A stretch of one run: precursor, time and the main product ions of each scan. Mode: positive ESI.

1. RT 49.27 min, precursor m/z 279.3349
149.1408 / 72, 201.2182 / 6, 205.1256 / 21, 219.1156 / 100, 239.0234 / 6, 250.3042 / 5, 256.1171 / 4, 268.9608 / 4

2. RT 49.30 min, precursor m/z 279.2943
149.1516 / 40, 199.9921 / 3, 201.1664 / 19, 205.0751 / 12, 219.0794 / 100, 237.0856 / 7, 250.9608 / 4

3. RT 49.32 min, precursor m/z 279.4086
149.1643 / 27, 201.0956 / 19, 205.1121 / 23, 219.1163 / 100, 261.2668 / 4

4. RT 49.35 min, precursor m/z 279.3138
149.1453 / 70, 191.1555 / 6, 201.1209 / 10, 205.1272 / 24, 219.1163 / 100, 251.9920 / 4

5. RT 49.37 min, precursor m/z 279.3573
149.0856 / 43, 169.1170 / 5, 201.0875 / 18, 205.1800 / 13, 219.1234 / 100, 221.2419 / 6, 223.0957 / 6, 238.2735 / 4
239.0231 / 9, 250.8669 / 6, 256.1842 / 4

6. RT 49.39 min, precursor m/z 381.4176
149.0920 / 14, 161.1304 / 23, 169.2027 / 17, 171.1776 / 14, 173.2119 / 19, 187.1898 / 13, 197.1466 / 64, 199.2208 / 36
201.1813 / 22, 205.1995 / 11, 215.2122 / 90, 217.2327 / 14, 225.2093 / 28, 233.2346 / 11, 243.1671 / 95, 261.1424 / 100
275.1659 / 32, 293.1172 / 22

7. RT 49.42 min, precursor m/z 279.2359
149.1312 / 55, 181.2106 / 5, 201.1386 / 17, 205.0835 / 33, 219.1201 / 100

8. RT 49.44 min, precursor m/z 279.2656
149.1154 / 51, 201.1053 / 13, 204.9184 / 16, 205.1600 / 20, 219.1509 / 100, 223.0889 / 4, 232.1489 / 6, 265.9921 / 6

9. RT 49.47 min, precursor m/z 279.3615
149.1140 / 48, 167.0858 / 4, 201.1301 / 31, 205.0967 / 18, 219.1605 / 100, 223.2420 / 3, 243.1368 / 7, 251.0440 / 4
255.8985 / 6, 270.2420 / 6

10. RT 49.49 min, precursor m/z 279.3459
149.1208 / 29, 191.0316 / 5, 201.0845 / 14, 203.1792 / 4, 204.7982 / 3, 205.1436 / 17, 206.1798 / 3, 219.1145 / 100

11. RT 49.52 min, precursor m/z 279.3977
149.0908 / 56, 201.1147 / 23, 202.2106 / 3, 205.1513 / 15, 219.1435 / 100, 243.1791 / 3, 255.9707 / 5

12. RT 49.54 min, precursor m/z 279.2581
149.1361 / 54, 201.0849 / 10, 205.1075 / 14, 219.1509 / 100, 232.2732 / 4

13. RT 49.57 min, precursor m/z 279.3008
149.0801 / 36, 201.1009 / 13, 205.0796 / 12, 219.1398 / 100, 243.1597 / 5

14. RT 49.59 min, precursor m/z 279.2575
149.1163 / 43, 182.9296 / 4, 191.1480 / 5, 201.1359 / 14, 205.1370 / 36, 219.1338 / 100, 233.2706 / 10, 237.9296 / 5
251.0339 / 4, 261.1315 / 11

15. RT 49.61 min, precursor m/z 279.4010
149.1106 / 34, 191.1981 / 7, 201.1258 / 13, 205.1069 / 19, 219.1015 / 100, 243.2110 / 3, 251.0742 / 4

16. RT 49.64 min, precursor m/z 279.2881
149.1354 / 57, 201.1175 / 22, 205.0698 / 29, 219.1402 / 100, 233.0546 / 3

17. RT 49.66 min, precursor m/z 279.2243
149.0961 / 55, 197.0855 / 4, 201.0720 / 20, 204.8522 / 3, 205.0960 / 16, 219.1383 / 100, 251.0795 / 16, 255.9918 / 11

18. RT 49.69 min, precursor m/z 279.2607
149.1109 / 52, 163.1169 / 5, 201.1147 / 15, 205.1091 / 13, 219.1290 / 100, 251.1758 / 3, 261.2734 / 5

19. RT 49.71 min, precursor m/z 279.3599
137.0330 / 4, 149.1022 / 72, 173.1170 / 5, 201.1140 / 14, 205.1480 / 18, 219.1017 / 100, 250.9485 / 5, 261.2733 / 5
270.9776 / 3

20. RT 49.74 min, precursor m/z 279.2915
149.1122 / 40, 167.0404 / 3, 201.0956 / 12, 205.1266 / 33, 215.2107 / 6, 219.1270 / 100, 219.9918 / 6

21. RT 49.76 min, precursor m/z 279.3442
149.1086 / 41, 187.1700 / 5, 201.1347 / 27, 205.1291 / 23, 219.1232 / 100, 243.1909 / 6, 258.7108 / 5

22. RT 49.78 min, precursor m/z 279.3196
149.1731 / 67, 201.1346 / 17, 205.0550 / 37, 219.1198 / 100, 222.8841 / 5, 223.0840 / 6, 237.8979 / 5, 243.1424 / 10
251.0346 / 7, 270.7107 / 5

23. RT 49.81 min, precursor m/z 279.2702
149.1207 / 71, 201.0523 / 5, 204.8997 / 4, 205.1720 / 19, 219.1241 / 100, 223.2417 / 3, 243.2110 / 3, 250.9692 / 10

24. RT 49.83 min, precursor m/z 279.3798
149.0839 / 36, 201.1826 / 11, 205.1542 / 21, 215.2026 / 6, 219.1201 / 100

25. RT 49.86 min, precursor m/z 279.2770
149.1143 / 40, 167.1170 / 5, 201.1215 / 18, 205.0429 / 28, 205.2438 / 7, 219.1207 / 100, 223.1346 / 5, 250.8983 / 3
251.2737 / 5

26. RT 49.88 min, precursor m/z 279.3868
149.1245 / 32, 201.1748 / 14, 205.1214 / 31, 219.1159 / 100, 251.9608 / 3

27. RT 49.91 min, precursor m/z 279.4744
149.1640 / 45, 201.0842 / 27, 205.1249 / 25, 219.1493 / 100, 243.1890 / 6

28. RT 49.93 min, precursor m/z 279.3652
149.1024 / 57, 159.1479 / 3, 201.1937 / 12, 204.9037 / 14, 205.1971 / 9, 219.1138 / 100, 233.0546 / 4, 261.2105 / 3

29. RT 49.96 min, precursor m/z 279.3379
149.1215 / 100, 201.1007 / 19, 205.1038 / 56, 219.1044 / 97, 223.2050 / 6

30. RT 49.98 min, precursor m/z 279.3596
149.1147 / 100, 161.1482 / 5, 201.1270 / 25, 205.1424 / 33, 215.2211 / 7, 219.0896 / 92, 219.2637 / 4

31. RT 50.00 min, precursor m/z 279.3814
149.1281 / 56, 201.0965 / 13, 205.0770 / 13, 219.1136 / 100

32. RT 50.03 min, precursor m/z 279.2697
137.0544 / 3, 149.1374 / 98, 173.0858 / 6, 201.0056 / 6, 201.2374 / 4, 205.1587 / 33, 215.2667 / 4, 219.1140 / 100
223.1794 / 5, 243.0005 / 5, 261.2241 / 9

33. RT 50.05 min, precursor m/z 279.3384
149.1077 / 93, 191.1123 / 5, 195.0544 / 3, 201.0981 / 32, 205.2113 / 43, 214.9610 / 3, 219.0821 / 100, 223.2357 / 7
250.8356 / 3, 261.2897 / 4, 264.0231 / 3

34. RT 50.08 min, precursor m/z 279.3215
149.1134 / 42, 201.1974 / 13, 205.1348 / 28, 219.1217 / 100, 225.2421 / 4

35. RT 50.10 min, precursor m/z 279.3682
149.1205 / 60, 201.1237 / 20, 205.1391 / 27, 219.1197 / 100, 251.0326 / 3, 255.9744 / 5, 261.1411 / 5

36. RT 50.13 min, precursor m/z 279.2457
145.1171 / 3, 149.1141 / 74, 167.0546 / 5, 201.1450 / 17, 205.1185 / 28, 219.1537 / 100, 237.2730 / 4

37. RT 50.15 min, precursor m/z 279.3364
149.1277 / 52, 201.1177 / 5, 205.1246 / 31, 219.1358 / 100, 233.2422 / 6, 261.1896 / 6

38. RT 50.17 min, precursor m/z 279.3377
149.1073 / 63, 201.1561 / 13, 205.1160 / 29, 219.1372 / 100, 235.0858 / 3, 243.1711 / 4

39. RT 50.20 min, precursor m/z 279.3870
149.1251 / 69, 167.0856 / 6, 191.1329 / 4, 201.1129 / 18, 205.1351 / 33, 219.1345 / 100, 223.1171 / 3, 261.1796 / 3

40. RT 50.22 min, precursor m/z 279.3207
149.1176 / 96, 163.1169 / 4, 167.1842 / 6, 201.1614 / 16, 205.1350 / 26, 219.1327 / 100, 237.1869 / 6, 243.0857 / 5
250.9666 / 4, 251.2165 / 3

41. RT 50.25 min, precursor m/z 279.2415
149.1078 / 80, 191.0924 / 7, 201.0721 / 11, 205.1697 / 23, 219.1301 / 100, 223.1172 / 8, 256.8043 / 5

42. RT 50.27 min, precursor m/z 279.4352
149.1443 / 60, 201.1069 / 23, 205.1180 / 26, 219.0997 / 100, 238.0546 / 4, 261.1704 / 4

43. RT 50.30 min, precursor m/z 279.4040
149.1139 / 55, 201.1378 / 4, 205.1308 / 25, 219.1443 / 100

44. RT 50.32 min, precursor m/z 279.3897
149.1606 / 60, 163.2108 / 4, 201.0177 / 12, 201.2054 / 8, 205.0881 / 23, 205.2556 / 4, 219.1002 / 100, 238.0231 / 5
250.9919 / 6, 261.2734 / 3, 273.8983 / 5

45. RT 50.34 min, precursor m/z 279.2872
149.1460 / 93, 201.1702 / 24, 205.1337 / 50, 219.1046 / 100, 238.0855 / 3, 243.2415 / 4, 250.9391 / 23, 255.9896 / 3
261.1811 / 12

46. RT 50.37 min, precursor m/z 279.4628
149.1169 / 63, 167.0544 / 5, 191.1530 / 6, 201.0871 / 7, 204.8739 / 16, 205.1309 / 33, 219.1386 / 100, 220.1483 / 4
237.0226 / 8, 250.9608 / 3

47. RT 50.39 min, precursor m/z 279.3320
149.1115 / 86, 201.0890 / 16, 204.9027 / 9, 205.1503 / 21, 219.1522 / 100, 220.1248 / 5, 250.7731 / 3

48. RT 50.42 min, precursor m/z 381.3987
137.1414 / 14, 149.1355 / 21, 169.1269 / 12, 173.1735 / 25, 179.1956 / 15, 181.1704 / 47, 187.2019 / 24, 197.1941 / 48
199.2091 / 11, 201.1460 / 18, 215.1625 / 87, 217.1479 / 14, 225.1482 / 25, 233.1842 / 20, 243.1788 / 100, 247.2399 / 12
261.1563 / 98, 275.2083 / 22

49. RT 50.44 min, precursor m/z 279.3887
149.1331 / 52, 191.1320 / 4, 201.1431 / 9, 205.1066 / 33, 219.0915 / 100, 219.2547 / 6, 261.1747 / 7

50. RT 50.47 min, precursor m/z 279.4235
149.1059 / 56, 167.0543 / 4, 201.1060 / 21, 205.1627 / 44, 215.0979 / 5, 219.1304 / 100

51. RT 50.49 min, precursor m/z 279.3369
149.0905 / 100, 167.1168 / 17, 187.0858 / 4, 201.1130 / 44, 203.2413 / 4, 205.1651 / 63, 219.1279 / 89, 238.9296 / 15
256.7418 / 13, 261.7149 / 8

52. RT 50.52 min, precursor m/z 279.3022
143.1480 / 3, 149.0999 / 100, 173.0553 / 4, 201.1445 / 13, 205.1029 / 48, 219.1179 / 79, 256.0858 / 4, 261.2298 / 5

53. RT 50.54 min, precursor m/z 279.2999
149.1225 / 88, 167.0653 / 5, 201.1595 / 14, 205.1902 / 30, 219.0956 / 100, 222.1484 / 12, 247.2733 / 8, 251.0194 / 5
253.9920 / 11, 255.8821 / 6

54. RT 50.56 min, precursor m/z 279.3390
149.1492 / 94, 191.0544 / 4, 201.0990 / 21, 205.1865 / 30, 219.1084 / 100, 223.2329 / 3, 237.2420 / 5, 261.1974 / 9

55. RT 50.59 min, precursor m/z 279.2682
149.1113 / 66, 197.1167 / 3, 201.1049 / 5, 205.1432 / 15, 219.1286 / 100, 244.2733 / 4, 249.2147 / 3, 250.9626 / 5
255.8984 / 3, 274.1481 / 6

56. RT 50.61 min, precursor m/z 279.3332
121.1481 / 5, 149.0919 / 97, 169.1482 / 8, 201.1255 / 6, 205.0764 / 25, 219.1452 / 100, 243.1796 / 5

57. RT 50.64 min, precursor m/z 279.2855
137.1212 / 8, 149.1166 / 84, 190.9618 / 3, 191.2129 / 5, 200.1482 / 11, 201.1776 / 19, 205.1672 / 50, 219.1236 / 100
220.1203 / 5, 223.1547 / 6, 243.1478 / 4, 251.0385 / 16

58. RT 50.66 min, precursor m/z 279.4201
149.1273 / 60, 201.1019 / 6, 205.1183 / 32, 219.1068 / 100, 223.1169 / 3, 237.2733 / 3, 256.0546 / 4

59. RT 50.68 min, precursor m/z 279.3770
149.1372 / 100, 201.1092 / 11, 205.1440 / 33, 219.1222 / 78, 220.1795 / 6, 236.8358 / 5

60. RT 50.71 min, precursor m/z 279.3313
149.1264 / 67, 201.1484 / 12, 205.1216 / 38, 219.1578 / 100, 243.1525 / 7

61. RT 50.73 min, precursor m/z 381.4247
163.1929 / 15, 169.1895 / 15, 179.1241 / 10, 181.1628 / 39, 183.1422 / 10, 187.1570 / 11, 197.1582 / 21, 199.1937 / 25
201.0867 / 15, 205.1400 / 15, 215.1446 / 73, 225.1759 / 22, 233.2402 / 10, 243.1489 / 82, 261.2134 / 100, 275.1602 / 32
279.2307 / 14, 293.2428 / 28

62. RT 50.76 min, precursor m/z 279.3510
146.9917 / 3, 149.0948 / 100, 191.1458 / 15, 201.1304 / 5, 205.1423 / 53, 219.1692 / 63, 238.0151 / 3

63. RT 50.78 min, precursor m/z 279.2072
149.0779 / 100, 191.2108 / 8, 201.1363 / 42, 205.1391 / 13, 218.1168 / 4, 219.0605 / 52, 223.1789 / 4, 233.1476 / 5
243.1483 / 11, 261.0258 / 5, 261.2678 / 6

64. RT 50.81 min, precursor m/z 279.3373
149.1147 / 97, 187.2108 / 4, 201.1117 / 33, 205.1483 / 77, 219.1421 / 100, 221.0916 / 6, 223.2095 / 3, 237.9915 / 5

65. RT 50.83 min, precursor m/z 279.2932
149.0914 / 80, 173.1483 / 3, 201.0891 / 22, 204.8409 / 6, 205.1437 / 40, 215.1895 / 5, 219.1021 / 100

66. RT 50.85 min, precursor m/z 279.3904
149.1112 / 79, 167.1340 / 4, 173.1077 / 12, 201.1364 / 18, 205.1163 / 54, 215.2107 / 5, 219.1524 / 100, 223.1536 / 8
242.1485 / 3

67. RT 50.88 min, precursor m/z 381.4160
161.1438 / 8, 169.1918 / 21, 173.1688 / 16, 181.1159 / 16, 187.1845 / 25, 189.2189 / 9, 197.1809 / 78, 199.1560 / 13
201.1622 / 17, 204.9950 / 9, 215.1944 / 52, 225.1821 / 27, 233.2049 / 16, 243.1480 / 100, 247.2200 / 16, 261.2043 / 84
275.2020 / 33, 293.1727 / 24

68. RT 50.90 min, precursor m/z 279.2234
149.1158 / 100, 199.1016 / 4, 201.1589 / 14, 205.1393 / 41, 219.1114 / 95, 223.1814 / 4

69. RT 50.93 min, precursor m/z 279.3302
149.1469 / 72, 191.1471 / 10, 201.1181 / 26, 205.1435 / 41, 219.1445 / 100, 223.1378 / 7, 261.1959 / 5

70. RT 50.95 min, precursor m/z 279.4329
149.1181 / 100, 151.9307 / 5, 201.1545 / 14, 204.7740 / 5, 205.1121 / 45, 219.1321 / 98, 233.1777 / 7, 261.1841 / 7

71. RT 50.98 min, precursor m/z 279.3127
131.1169 / 4, 149.1226 / 82, 189.2421 / 4, 191.0455 / 4, 201.1098 / 19, 205.1461 / 28, 219.1549 / 100, 263.2108 / 4

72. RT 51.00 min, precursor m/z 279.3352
149.1150 / 100, 191.0546 / 3, 201.1318 / 13, 205.1163 / 29, 215.1746 / 4, 219.1144 / 74, 222.2420 / 4, 242.1171 / 3
261.2686 / 5

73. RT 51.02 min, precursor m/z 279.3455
149.0813 / 100, 173.2037 / 6, 187.2107 / 6, 201.1414 / 10, 204.0979 / 6, 205.1291 / 57, 219.1305 / 86, 243.2422 / 5

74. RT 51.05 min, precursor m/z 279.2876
149.1197 / 86, 167.1003 / 4, 201.1091 / 9, 205.1455 / 62, 219.1056 / 100, 223.1076 / 9

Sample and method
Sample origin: Tithonia diversifolia
Material: leaves
Extract: methanol:water 7:3
Method: positive mode, ion trap
Title: C.lacinia e T. diversifolia
